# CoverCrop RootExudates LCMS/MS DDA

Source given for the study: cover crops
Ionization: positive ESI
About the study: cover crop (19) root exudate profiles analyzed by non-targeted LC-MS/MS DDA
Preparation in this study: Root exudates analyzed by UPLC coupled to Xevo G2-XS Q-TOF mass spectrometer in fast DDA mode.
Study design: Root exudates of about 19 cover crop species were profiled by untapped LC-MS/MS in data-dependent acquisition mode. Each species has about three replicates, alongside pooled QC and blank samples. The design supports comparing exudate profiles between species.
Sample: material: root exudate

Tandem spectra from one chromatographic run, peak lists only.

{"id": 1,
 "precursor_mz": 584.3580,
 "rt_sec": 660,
 "peak_mz": [125.0937,224.1135,233.1746,235.0274,267.1926,288.8871,347.1669,377.9183,414.0067,422.2291,451.0045,457.3335,461.1233,503.0987,504.2699,526.2001,551.1877],
 "h": [999,780,624,562,562,936,562,843,562,718,843,562,718,624,843,593,687]}

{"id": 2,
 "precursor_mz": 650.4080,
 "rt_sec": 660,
 "peak_mz": [115.0582,134.1066,146.1116,193.1048,233.1774,276.1686,293.1711,307.1237,353.9783,372.1290,445.0130,507.2784,522.2825,523.2730,544.3463,548.3459,567.1862,577.3304,583.1381,622.3419,628.3996,631.3909,638.6045,650.4171],
 "h": [43,18,50,19,27,19,19,59,37,23,20,22,19,19,19,18,25,20,28,19,18,22,17,999]}

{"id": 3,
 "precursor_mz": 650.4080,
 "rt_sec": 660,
 "peak_mz": [103.0755,107.0477,112.9000,250.1764,263.1634,288.0276,307.2245,319.2106,345.2437,351.2084,416.1750,419.2574,463.2912,474.2700,495.3323,553.2208,568.7180,587.3331,605.3707,615.2330,638.1642],
 "h": [609,487,439,658,512,609,463,439,731,999,487,463,536,512,439,536,634,487,463,536,487]}

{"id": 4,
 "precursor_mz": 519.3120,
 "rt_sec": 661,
 "peak_mz": [87.0518,173.0971,206.9005,210.1401,213.1066,216.0969,268.9813,302.8982,303.1190,316.1670,327.0615,367.0844,375.1418,383.2088,395.1225,397.1327,397.1480,431.9146,438.1620,455.2264,459.3260,468.7756,479.2050,479.2567,483.3194,487.3186,501.4429,502.3168],
 "h": [874,291,458,513,291,375,347,291,291,402,458,278,278,319,777,513,638,278,999,278,333,305,291,317,291,458,333,305]}

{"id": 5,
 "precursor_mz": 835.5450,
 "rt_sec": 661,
 "peak_mz": [148.0606,222.1408,282.1700,284.2623,306.1796,313.2679,437.3397,507.1167,518.7422,536.3815,601.7174,602.3865,753.8167,794.9676,804.3993,835.5376],
 "h": [52,66,74,52,44,49,44,54,52,64,83,59,49,61,49,999]}

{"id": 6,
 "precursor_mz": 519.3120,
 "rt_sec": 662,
 "peak_mz": [117.0923,143.0467,153.1306,191.0343,252.8737,254.9743,260.1182,271.1698,275.0995,289.1327,289.1500,295.0423,318.1530,324.1806,353.0738,355.0947,371.2297,397.1408,398.1496,415.1488,421.2037,425.1846,439.3363,451.1760,456.1617,479.2863,479.3058,502.3747],
 "h": [377,396,471,509,452,773,415,452,396,452,452,886,452,396,377,377,471,999,641,678,434,509,471,528,396,509,509,773]}

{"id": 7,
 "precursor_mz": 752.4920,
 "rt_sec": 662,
 "peak_mz": [285.8001,313.2240,483.3118,491.8909,537.6615,542.6895,568.8783,594.4619,605.0607,612.2075,677.2808,679.7868,710.9916,729.4491,735.2606,752.4997],
 "h": [54,73,44,49,46,44,49,68,90,44,54,44,156,151,49,999]}

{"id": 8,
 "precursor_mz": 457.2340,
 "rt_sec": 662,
 "peak_mz": [96.9235,97.0698,97.1014,149.0625,188.0216,197.0946,215.1775,225.0421,230.1142,244.0082,245.2254,256.9549,269.0419,277.1718,278.0124,281.7595,311.2849,335.1501,352.2241,357.2126,417.2082,417.2201,417.2381,457.2360],
 "h": [391,422,328,344,391,281,281,281,328,328,344,313,281,313,672,375,438,281,438,297,386,663,281,999]}

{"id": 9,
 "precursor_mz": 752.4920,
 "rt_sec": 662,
 "peak_mz": [101.0589,133.0916,141.0706,147.1020,385.1713,397.1756,399.0656,411.1054,441.3080,484.7441,492.9732,507.4650,523.2960,550.9745,569.1749,591.0878,600.2216,602.6102,614.7370,615.4349,637.2935,649.2114,671.8467,682.8282,694.7593,705.3770,711.9807,741.3897],
 "h": [300,542,271,271,300,385,257,285,271,999,314,300,357,271,271,285,528,314,285,285,271,328,342,285,285,385,471,271]}

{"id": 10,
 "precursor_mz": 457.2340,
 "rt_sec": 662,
 "peak_mz": [147.0528,256.1598,257.1640,259.1418,289.0891,294.9424,301.1495,335.8258,357.2834,373.1599,375.1796,402.0576,416.2481,417.3127],
 "h": [999,678,642,678,678,713,999,749,642,678,927,642,927,713]}

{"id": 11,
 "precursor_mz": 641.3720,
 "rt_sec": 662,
 "peak_mz": [87.0415,103.0798,133.0925,138.0742,146.0941,170.0287,173.0984,215.1312,243.1448,284.1370,319.2968,328.1614,386.0242,419.9659,425.2557,429.2427,438.7127,440.3521,476.5222,491.2000,535.3175,547.0770,550.3327,558.9612,560.1871,562.3510,563.3668,610.6083],
 "h": [357,518,607,678,392,321,553,500,660,321,392,339,607,339,321,999,321,357,482,714,321,357,321,357,321,428,375,553]}

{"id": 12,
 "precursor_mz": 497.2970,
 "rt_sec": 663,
 "peak_mz": [80.9431,97.0635,193.1060,224.1248,256.2606,256.2795,261.1541,268.0471,269.2473,282.1809,299.2010,310.1952,314.0749,330.1418,347.1206,350.0933,451.5401,457.2635,466.6949,479.3499],
 "h": [167,204,241,222,426,259,185,342,999,361,398,167,167,546,185,167,536,250,176,435]}

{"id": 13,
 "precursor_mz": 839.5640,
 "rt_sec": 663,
 "peak_mz": [227.1525,268.2121,407.3537,428.3020,434.2189,475.0621,595.6879,611.6360,630.4623,634.4543,711.7809,764.3672,839.5680],
 "h": [25,28,28,31,37,25,40,35,31,25,27,33,999]}

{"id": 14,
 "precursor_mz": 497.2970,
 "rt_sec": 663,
 "peak_mz": [88.0468,117.0887,119.0483,151.1125,192.1832,221.1083,228.2414,256.2574,256.2731,269.2487,270.9796,276.2658,281.1840,282.1883,283.1102,288.7994,330.1523,353.8597,357.1350,371.2335,375.1925,443.2915,457.1512,457.2225,457.2776,466.4178,469.2552,479.3502],
 "h": [193,322,193,279,193,193,193,215,999,795,354,204,387,193,193,247,193,602,226,279,279,204,226,258,634,258,258,522]}

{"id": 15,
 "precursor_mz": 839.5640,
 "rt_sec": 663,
 "peak_mz": [175.1336,355.2727,363.1405,391.2893,539.0020,548.6930,586.2454,589.6495,611.1195,630.9298,661.2850,665.0792,709.2555,758.3303,799.1983,825.1346,839.5699],
 "h": [49,29,37,63,63,73,39,39,44,44,37,36,49,37,76,29,999]}

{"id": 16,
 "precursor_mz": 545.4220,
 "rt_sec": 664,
 "peak_mz": [59.0528,103.0773,121.0926,135.1209,191.1276,233.0753,236.1402,241.1004,242.0656,291.2371,296.2978,322.1945,329.2458,335.2352,346.0713,372.2014,386.1724,422.7328,422.8051,425.2880,447.1509,454.2939,475.2196,487.3625,500.2686,503.2888,528.2047,545.4154],
 "h": [261,275,275,509,412,316,522,440,261,330,275,412,247,303,261,247,330,509,289,289,261,412,261,247,261,261,412,999]}

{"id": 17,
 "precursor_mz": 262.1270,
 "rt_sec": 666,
 "peak_mz": [67.0522,105.0773,112.0650,119.0911,123.0787,131.0012,139.0432,150.0448,154.0731,156.0816,157.0792,161.1152,189.0178,213.0842,222.1846,230.1014,234.1197,236.1249,244.1983,246.1373,247.1445,248.1331,248.1430,262.1253],
 "h": [189,347,295,252,252,221,189,242,484,768,189,999,200,316,189,326,200,410,210,252,210,231,189,242]}

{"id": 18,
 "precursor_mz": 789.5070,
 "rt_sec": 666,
 "peak_mz": [99.1167,173.1142,222.0829,366.2565,383.0044,396.8875,419.1555,454.2856,479.8298,500.7400,510.0584,561.2485,563.4225,573.8658,604.7752,646.2995,646.8629,651.9798,664.0771,666.8474,693.9462,707.9857,746.0750,789.5040],
 "h": [71,47,44,49,44,47,64,81,54,47,52,49,59,52,130,49,49,66,74,49,47,64,44,999]}

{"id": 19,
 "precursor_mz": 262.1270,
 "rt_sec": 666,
 "peak_mz": [109.1087,125.0620,129.0609,129.0687,129.0790,130.0470,130.0734,135.0751,140.0486,144.0907,152.9739,156.0739,156.0858,161.1135,170.0990,190.1609,218.0709,246.1248,247.1393],
 "h": [419,532,338,290,887,355,500,371,387,403,999,306,290,306,338,403,580,709,935]}

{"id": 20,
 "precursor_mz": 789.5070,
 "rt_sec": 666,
 "peak_mz": [143.1042,183.2106,217.0985,279.0959,306.2563,382.2699,443.2396,480.3848,483.2764,551.2855,589.0146,589.2390,591.3093,598.1678,618.9066,656.3085,708.8848,736.3074,760.4437,771.5764,782.9841,789.5003],
 "h": [79,59,66,63,59,63,66,66,145,86,66,59,73,76,79,287,59,63,59,59,66,999]}

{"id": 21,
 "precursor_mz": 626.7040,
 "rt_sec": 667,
 "peak_mz": [89.0626,118.9138,171.1163,238.1664,248.0376,254.8248,283.2534,307.1578,342.1685,370.2887,391.1799,404.1150,406.1162,416.7595,421.4591,427.4927,448.3045,525.0374,541.7763,565.4437,570.4294,584.9444,585.2421,586.2972,587.2409,590.4706,616.4376],
 "h": [550,192,284,183,183,165,183,202,229,211,183,192,183,330,165,192,165,174,183,284,165,183,202,339,183,999,165]}

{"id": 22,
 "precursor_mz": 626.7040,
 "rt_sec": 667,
 "peak_mz": [184.0909,190.1195,232.9746,237.1539,239.2264,247.0938,265.1702,309.1490,312.7580,327.2137,349.1935,366.8712,395.0790,398.1533,405.0915,443.1800,472.7351,475.3018,495.6671,500.5309,506.7064,532.3932,540.1457,546.2883,552.6498,586.3795,587.1242,592.8918],
 "h": [307,446,415,292,277,277,277,277,323,292,277,461,277,999,415,353,307,338,399,307,384,538,384,292,507,369,369,446]}

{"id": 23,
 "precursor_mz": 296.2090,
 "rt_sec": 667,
 "peak_mz": [81.0721,83.0527,93.0767,96.0800,96.9162,109.1033,135.1187,148.9983,150.1411,172.1064,185.1143,193.1972,195.1099,197.1571,198.1242,201.1365,203.0350,212.1518,214.9806,215.0998,239.2085,253.2194,256.2664,267.1026,278.1780,278.1987,279.2019,282.1900],
 "h": [247,237,350,268,237,999,226,340,278,216,216,268,330,216,309,525,226,556,433,216,216,278,402,216,257,226,278,237]}

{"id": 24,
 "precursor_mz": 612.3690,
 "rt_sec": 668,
 "peak_mz": [59.0482,133.0876,157.0925,161.0674,173.1244,174.0237,187.1039,209.0785,241.2136,256.2334,283.2643,308.7558,348.1270,359.0703,385.1796,398.8884,418.2242,440.2890,530.6388,531.0845,554.2378,566.8410,567.4105,573.8871,578.6363,586.0827,595.2686,601.8819],
 "h": [558,617,999,823,675,529,734,734,558,529,675,529,999,529,617,646,558,529,705,588,529,588,675,734,911,617,617,588]}

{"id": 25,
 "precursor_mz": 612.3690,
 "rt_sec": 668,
 "peak_mz": [155.1050,222.1401,231.1399,256.1438,260.2032,275.1638,337.0601,355.2576,357.0784,386.1801,409.0544,442.0588,459.2701,571.3600,572.2788,572.3270,592.6980],
 "h": [360,409,377,295,999,328,491,344,590,328,295,393,295,344,770,295,540]}

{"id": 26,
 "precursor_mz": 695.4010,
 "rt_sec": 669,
 "peak_mz": [117.0926,229.1426,236.9746,288.1523,356.0474,369.2367,392.9292,506.6909,545.1921,586.2160,609.1508,614.2179,674.8871,681.3883,682.0519,695.4091],
 "h": [104,76,161,60,49,66,49,55,104,55,68,52,63,96,112,999]}

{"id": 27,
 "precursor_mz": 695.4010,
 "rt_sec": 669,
 "peak_mz": [181.1000,211.0609,276.1552,289.1887,309.2785,364.7925,405.0064,455.2519,498.3633,523.4849,532.7084,554.9334,571.6713,580.3331,597.3092,621.5593,633.5382,649.7631,695.4064],
 "h": [39,45,43,50,37,41,37,87,45,64,37,47,37,50,87,41,37,37,999]}

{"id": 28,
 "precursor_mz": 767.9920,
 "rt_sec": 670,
 "peak_mz": [191.0686,252.1419,287.1500,354.7502,369.0011,376.2188,380.9183,396.8220,399.1583,438.0714,455.8123,458.7917,550.5032,550.9097,592.0724,620.1281,632.6733,639.2957,642.3154,681.0430,706.4933,738.0632,767.9981],
 "h": [54,80,126,49,75,57,51,51,51,77,51,64,70,46,62,80,46,85,51,51,46,80,999]}

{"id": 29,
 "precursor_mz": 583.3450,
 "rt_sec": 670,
 "peak_mz": [81.0690,126.1031,229.1488,234.1489,246.9338,251.0507,258.8338,268.2017,279.0969,282.1284,301.0728,301.0843,302.9776,329.8840,385.1731,391.9417,413.2723,423.0048,496.4134,507.2554,555.3462,566.8319],
 "h": [674,824,949,624,500,500,449,500,924,624,500,474,500,525,449,525,525,525,999,449,449,449]}

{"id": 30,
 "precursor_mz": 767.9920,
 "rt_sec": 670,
 "peak_mz": [70.0653,273.1052,352.9739,402.3140,407.2231,462.8845,491.9072,518.7883,653.3021,669.1996,684.2638,689.5152,723.2236,727.2289,756.0928,762.2749,767.9991],
 "h": [72,48,48,50,52,48,50,48,60,43,50,50,55,43,52,55,999]}

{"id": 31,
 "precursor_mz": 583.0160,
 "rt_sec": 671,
 "peak_mz": [148.0600,153.0903,239.1694,243.0921,296.9000,305.2499,322.1953,343.2079,357.1525,361.1907,385.1901,392.0322,429.2484,446.1698,485.2847,510.3095,527.9388,552.8290],
 "h": [999,513,972,594,702,486,702,567,486,540,675,540,486,837,486,594,621,486]}

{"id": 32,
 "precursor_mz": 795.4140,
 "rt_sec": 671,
 "peak_mz": [117.9557,145.0523,262.0378,313.1572,379.0140,385.2452,437.1978,498.1450,567.3373,585.1363,648.3484,654.3656,744.5243,749.4499,750.9478,758.7272,767.4860,767.9925,786.4772,795.4140],
 "h": [19,22,24,37,19,19,19,19,20,21,24,23,29,24,26,20,19,27,19,999]}

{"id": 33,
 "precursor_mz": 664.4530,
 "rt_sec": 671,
 "peak_mz": [99.0528,179.0728,191.0342,206.1360,221.0285,221.1492,250.1323,348.1978,364.2424,379.1079,379.1508,379.3246,414.9901,436.8946,453.1155,468.8932,498.8562,515.0887,525.8651,550.0527,565.3496,574.5110,579.1868,618.4462,619.0319,621.3832,659.6514,664.4537],
 "h": [737,276,290,356,250,237,368,303,342,316,276,342,461,368,368,237,250,263,263,263,263,421,263,566,316,250,329,999]}

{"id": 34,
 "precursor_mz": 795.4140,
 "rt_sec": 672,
 "peak_mz": [133.0836,225.8740,347.1783,367.0782,369.0338,383.6774,404.9171,427.2804,469.7885,523.6925,534.3199,557.8411,626.4532,627.3051,675.4949,684.5447,708.7604,714.9710,724.9692,761.3900,766.9684,768.4652,787.9484,795.4099],
 "h": [32,32,70,53,33,42,33,48,42,42,65,44,33,32,148,42,58,49,35,33,32,32,37,999]}

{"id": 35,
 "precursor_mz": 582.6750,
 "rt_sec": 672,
 "peak_mz": [129.0698,208.8993,236.1143,238.9206,289.1701,304.0333,306.0401,317.1523,318.1362,357.2603,371.2209,387.1940,400.2621,411.0777,417.0243,448.9975,475.2972,502.3205,509.2633,514.7911,524.8419,529.1332,545.3067,566.4683,566.5918],
 "h": [638,555,500,500,749,500,999,777,527,832,500,610,638,583,915,555,555,999,500,500,500,527,722,500,915]}

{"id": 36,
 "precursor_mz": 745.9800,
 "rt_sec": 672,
 "peak_mz": [167.1020,184.0790,269.8617,339.2305,358.2256,383.2142,414.3367,469.3425,492.8615,504.3400,545.3149,583.3657,585.2743,615.7607,623.4867,657.8735,669.0987,728.4255,729.3292,745.9890],
 "h": [31,52,28,69,28,35,61,36,31,38,38,35,132,35,49,41,41,39,39,999]}

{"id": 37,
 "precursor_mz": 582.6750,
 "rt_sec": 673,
 "peak_mz": [87.0480,138.9038,159.1239,163.0782,180.1115,187.1138,221.0293,255.0982,265.1422,305.2515,312.9775,340.7985,368.2416,369.2038,391.2042,394.7408,394.9735,440.9400,449.0775,452.8806,461.1681,519.7142,523.3137,523.3451,554.3301,564.0077],
 "h": [431,666,431,568,392,353,451,411,431,490,646,470,353,431,392,470,548,431,411,411,470,353,686,999,470,490]}

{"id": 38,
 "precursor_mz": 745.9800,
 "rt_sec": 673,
 "peak_mz": [221.1360,308.8972,337.7920,338.9392,481.6550,495.2692,534.3586,622.2816,640.3127,700.4482,704.3781,706.3287,730.5253,745.9807],
 "h": [36,36,41,31,103,36,71,33,31,181,40,36,43,999]}

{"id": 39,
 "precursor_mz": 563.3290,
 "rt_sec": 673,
 "peak_mz": [80.9498,183.0590,223.8858,266.0616,278.8101,299.1243,307.1736,307.2159,316.1528,325.8809,342.2077,346.0169,370.7875,385.1852,387.2536,436.3025,439.7997,439.8265,441.0031,441.7905,441.8047,448.5169,449.8032,451.2088,489.3200,517.8913,523.0336,534.6628],
 "h": [270,356,194,205,194,205,313,389,194,216,389,626,194,281,216,237,194,885,205,604,999,227,248,194,335,216,216,216]}

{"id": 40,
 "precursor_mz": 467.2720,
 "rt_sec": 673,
 "peak_mz": [89.0690,101.0584,133.0833,133.0970,197.8942,199.0243,233.1437,266.1505,283.8305,291.0722,323.2344,341.1804,347.2525,353.1830,360.2770,385.1800,386.1748,386.2003,401.1458,405.2672,420.2192,422.2071,427.1372,427.2506,440.3906,449.2581,467.2682],
 "h": [76,49,54,52,49,60,54,49,57,52,188,65,52,84,79,999,98,73,54,54,71,49,65,95,71,49,79]}

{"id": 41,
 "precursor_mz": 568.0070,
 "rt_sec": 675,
 "peak_mz": [117.0956,128.9641,149.1356,198.8644,205.0803,261.1673,283.1399,296.8661,307.1249,312.2758,313.2666,315.0209,363.2058,366.3070,385.1796,385.1934,396.1548,401.1794,403.0435,441.3782,443.1196,461.2682,469.2382,470.3491,476.1852,519.8310,538.4501],
 "h": [383,725,342,274,465,246,410,287,999,451,383,356,287,287,287,342,260,260,246,534,260,356,274,260,342,315,287]}

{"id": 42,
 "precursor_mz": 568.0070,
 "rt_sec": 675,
 "peak_mz": [116.0818,140.0685,203.0774,278.8784,329.1384,393.0767,395.2426,398.8947,401.1880,414.9011,416.1060,457.2451,469.2854,483.2824,488.8318,505.3310,540.3306,545.8022,545.8511,549.3435],
 "h": [391,652,652,391,608,586,717,391,608,956,608,413,803,478,500,999,673,391,521,717]}

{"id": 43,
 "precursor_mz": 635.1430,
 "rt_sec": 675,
 "peak_mz": [138.1235,143.0743,249.9752,283.1707,320.1537,335.1605,351.1510,363.0227,448.3421,469.8618,476.3452,476.6709,546.9182,563.3354,564.8185,574.3135,579.4329,594.3200,606.8991,608.3993,618.4373,635.1513],
 "h": [305,276,177,197,305,177,177,177,256,197,227,325,177,197,246,236,256,236,227,296,177,999]}

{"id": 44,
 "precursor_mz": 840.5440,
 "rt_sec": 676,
 "peak_mz": [244.8764,320.7959,582.5762,635.9193,666.3718,730.3259,811.5406,814.3709,823.3894,823.4913,831.8879,836.6913,840.5409],
 "h": [73,57,49,68,81,49,76,57,52,49,95,49,999]}

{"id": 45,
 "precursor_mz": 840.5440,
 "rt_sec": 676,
 "peak_mz": [209.0771,244.9447,385.1396,563.2880,569.0979,572.0546,592.8163,666.8548,680.0538,721.3058,731.4867,760.0789,800.0532,820.3923,823.0193,827.3477,832.9555,840.5458],
 "h": [41,48,44,41,58,53,71,67,46,48,46,41,97,44,48,58,41,999]}

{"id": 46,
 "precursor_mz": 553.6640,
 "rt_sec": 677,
 "peak_mz": [87.0509,89.0644,103.0402,119.0830,145.0215,186.1268,189.1680,191.0783,215.1038,225.1269,226.8222,249.1529,265.0679,288.2491,303.0690,327.9758,343.8108,352.0472,385.2148,388.1899,423.8567,442.1554,498.2681,519.3262,523.2432,526.3215,551.8665,553.6622],
 "h": [217,456,999,217,217,380,195,304,717,272,239,239,250,337,315,326,217,239,250,402,195,228,239,326,206,304,261,538]}

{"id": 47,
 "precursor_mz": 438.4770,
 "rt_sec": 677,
 "peak_mz": [89.0616,123.0807,133.0836,151.0936,153.0930,163.0761,178.1158,184.9845,185.0133,219.1759,235.1323,263.0480,307.8277,310.1326,335.0442,361.0952,397.1234,397.1704,398.1531,403.2708,403.3213,403.3365,431.2099],
 "h": [512,536,439,560,902,439,439,512,439,439,560,682,463,878,536,756,999,536,536,658,463,439,536]}

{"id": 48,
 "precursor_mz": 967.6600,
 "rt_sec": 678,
 "peak_mz": [134.0902,389.4389,417.3852,478.7402,595.3736,755.8278,759.4518,776.4299,796.1617,813.2078,858.9529,883.4781,918.5688,930.8026,952.6974,967.6498],
 "h": [41,44,72,65,39,81,44,52,39,89,52,46,39,46,78,999]}

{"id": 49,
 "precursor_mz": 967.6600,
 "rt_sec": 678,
 "peak_mz": [245.1608,501.8849,606.2545,606.3878,624.3380,630.2986,633.9520,662.3244,741.2493,771.6610,798.7001,860.1475,877.7142,878.0135,928.0191,967.6603],
 "h": [131,33,34,33,43,33,31,34,43,67,39,29,56,29,80,999]}

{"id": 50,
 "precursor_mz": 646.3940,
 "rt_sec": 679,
 "peak_mz": [59.0479,117.0968,155.1120,177.1073,216.9276,216.9944,221.1269,228.1155,238.1590,288.8411,379.1014,405.0450,425.9069,456.8684,501.2566,565.1823,577.3042,587.3375,591.8900,597.3908,606.0308,607.2538,612.3852,613.8978,619.1499,629.4399,629.5379],
 "h": [510,836,999,408,489,367,367,571,428,408,530,408,408,449,428,591,367,408,652,876,428,367,571,408,428,591,367]}

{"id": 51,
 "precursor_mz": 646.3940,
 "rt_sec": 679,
 "peak_mz": [117.0869,133.0793,212.1314,227.2088,233.0818,275.2045,283.2809,294.1697,313.2618,321.0466,344.9750,359.3401,383.1385,400.7777,501.2627,517.8456,540.4703,541.3500,553.7653,564.1869,564.3004,565.9748,583.3895,598.0365,605.2382,623.8906,634.2768,646.4032],
 "h": [58,43,43,43,41,52,43,41,67,67,45,60,43,69,41,58,56,47,99,45,45,75,64,43,47,79,43,999]}
